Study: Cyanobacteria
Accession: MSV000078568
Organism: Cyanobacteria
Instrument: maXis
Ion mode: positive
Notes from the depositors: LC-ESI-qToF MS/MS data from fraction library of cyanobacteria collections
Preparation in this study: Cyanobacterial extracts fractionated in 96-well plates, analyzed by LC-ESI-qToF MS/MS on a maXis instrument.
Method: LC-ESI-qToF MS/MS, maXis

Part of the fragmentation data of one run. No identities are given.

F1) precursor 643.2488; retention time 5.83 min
437.1504 73
469.1851 56
511.2346 69
556.2278 42
573.3377 100
599.2513 46
625.2309 49
640.2616 50
641.2441 45
641.3237 49

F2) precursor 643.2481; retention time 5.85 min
301.1767 11
512.2286 8
521.2161 7
539.2261 6
555.2515 7
556.2264 7
557.2379 7
584.2251 8
641.2676 9
643.2400 100

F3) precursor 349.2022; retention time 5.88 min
141.0924 6
185.1384 6
273.1186 6
280.9732 6
297.1102 7
331.1634 7
339.6638 6
347.1384 8
347.2217 6
349.1970 100

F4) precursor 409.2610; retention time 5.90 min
99.0475 3
279.1540 10
279.1964 3
280.1639 6
281.1718 10
282.1726 3
301.1747 4
313.1651 6
407.2215 8
409.2568 100

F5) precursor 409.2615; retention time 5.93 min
279.1533 9
281.1754 12
301.1727 5
313.1668 8
331.1815 5
371.1647 5
378.2125 5
406.1915 5
407.2213 7
409.2567 100

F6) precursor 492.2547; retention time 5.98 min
173.0311 4
179.0439 5
279.1878 6
295.1764 5
313.1644 11
443.1374 5
447.1604 6
458.1796 8
466.7692 5
492.2491 100

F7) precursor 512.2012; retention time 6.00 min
109.1013 69
184.9805 81
209.1257 69
228.0996 70
277.0888 83
301.0698 73
306.1191 77
484.1933 69
510.2163 100
510.3015 69

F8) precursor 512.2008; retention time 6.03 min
257.0079 66
301.1772 62
327.6653 45
401.2038 46
418.0167 53
473.7393 52
490.1505 49
509.2222 100
510.3267 44
510.4015 46

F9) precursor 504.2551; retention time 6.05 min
150.0603 1
174.0957 1
211.1427 1
306.1334 1
359.2428 1
366.8654 1
385.9358 1
408.8347 1
492.2462 1
504.2479 100

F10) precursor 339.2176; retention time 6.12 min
123.0444 20
135.0540 20
165.0485 100
223.0902 22
223.1378 23
291.1934 22
295.1580 33
313.1674 37
321.2062 26
337.2361 22

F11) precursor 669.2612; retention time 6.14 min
301.1758 14
506.2268 13
533.2220 17
534.2273 15
539.2117 15
553.2050 16
554.2087 16
568.2263 16
569.2313 21
669.2561 100

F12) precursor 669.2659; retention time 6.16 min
267.1417 46
506.2240 53
523.1986 80
534.2175 54
535.2195 51
551.2343 54
553.2100 65
568.2289 100
569.2363 49
580.1943 51

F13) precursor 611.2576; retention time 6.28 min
317.2041 32
330.1606 12
377.8658 12
478.2016 21
479.2099 12
509.2281 15
551.2248 25
552.2344 14
553.2350 14
611.2521 100

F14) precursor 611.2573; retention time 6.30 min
301.1769 23
317.2076 33
355.1847 19
477.1925 28
478.1993 71
479.1994 25
551.2307 100
552.2292 48
579.3513 20
583.2202 37

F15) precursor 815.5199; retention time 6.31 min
199.0755 9
230.1491 9
304.1315 9
329.1921 9
421.2350 9
503.1794 13
695.6848 10
746.2280 9
768.1127 9
815.5142 100

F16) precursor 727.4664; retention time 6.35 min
253.9671 8
274.1156 9
367.0031 8
401.1807 9
457.1830 9
475.8220 9
641.3464 10
664.2960 10
667.5266 11
727.4598 100

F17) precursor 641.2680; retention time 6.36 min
477.2341 14
493.1779 11
519.2233 12
549.2106 26
550.2124 12
551.2327 13
559.1987 13
570.2270 17
639.4058 79
641.2628 100

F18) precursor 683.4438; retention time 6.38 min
176.0765 86
196.0820 98
301.1779 86
329.2462 93
351.2085 81
378.9809 98
495.8795 81
508.5063 91
598.3202 100
671.7301 83

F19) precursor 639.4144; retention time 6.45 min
195.0352 4
224.1435 6
232.1361 5
333.2001 17
334.2741 5
361.2379 7
463.2418 5
523.6435 4
554.1866 5
639.4064 100

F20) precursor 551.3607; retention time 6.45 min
142.0560 51
236.1471 100
265.1447 48
350.8837 48
387.2981 51
393.1328 50
397.1485 53
420.1772 56
465.2488 53
465.3047 63

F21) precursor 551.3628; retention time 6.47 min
111.9176 67
134.1231 77
215.0915 95
306.1822 68
453.2248 99
465.2416 88
466.5070 69
479.2438 90
491.2091 100
525.2579 80

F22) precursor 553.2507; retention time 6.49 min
440.6779 3
465.1941 7
466.2317 3
481.2602 6
524.2047 5
525.2490 7
526.2447 5
551.2607 10
551.3546 53
553.2439 100

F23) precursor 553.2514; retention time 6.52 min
451.1753 2
452.2205 2
453.2278 3
465.1913 5
507.2440 2
509.2555 2
525.2481 8
551.2675 7
551.3549 40
553.2452 100

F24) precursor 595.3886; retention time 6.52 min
243.1214 3
261.1028 3
316.2315 3
364.7725 3
509.2720 3
530.2872 3
532.3426 3
592.8477 3
593.3760 3
595.3808 100

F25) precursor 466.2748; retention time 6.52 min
167.0237 36
168.1031 34
237.1371 39
301.6893 38
382.2621 35
403.0410 38
436.2273 37
463.3008 80
464.2007 59
464.3011 100

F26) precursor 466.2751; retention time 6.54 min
155.0560 6
219.1539 6
230.0737 7
256.1003 7
282.1290 6
436.2198 8
448.2619 8
463.3018 22
464.3060 27
466.2701 100

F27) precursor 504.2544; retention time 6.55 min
136.9201 5
171.0631 9
179.1110 5
284.2924 5
336.1623 5
444.2177 8
461.7701 5
465.8808 5
485.3565 5
504.2480 100

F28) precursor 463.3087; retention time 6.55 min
171.0605 6
188.0528 7
227.1426 6
271.2042 7
297.1605 6
324.9986 6
337.1592 14
364.8411 6
426.2747 7
463.3037 100

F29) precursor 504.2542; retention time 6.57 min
145.1064 9
171.1307 7
265.2508 7
308.9124 7
309.6790 7
335.2694 8
421.2095 8
424.8169 9
442.2297 7
504.2479 100

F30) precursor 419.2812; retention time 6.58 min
143.0852 7
145.0897 7
157.0500 7
163.0095 8
193.0835 7
194.1303 7
295.6937 8
308.1878 21
339.2528 7
419.2777 100
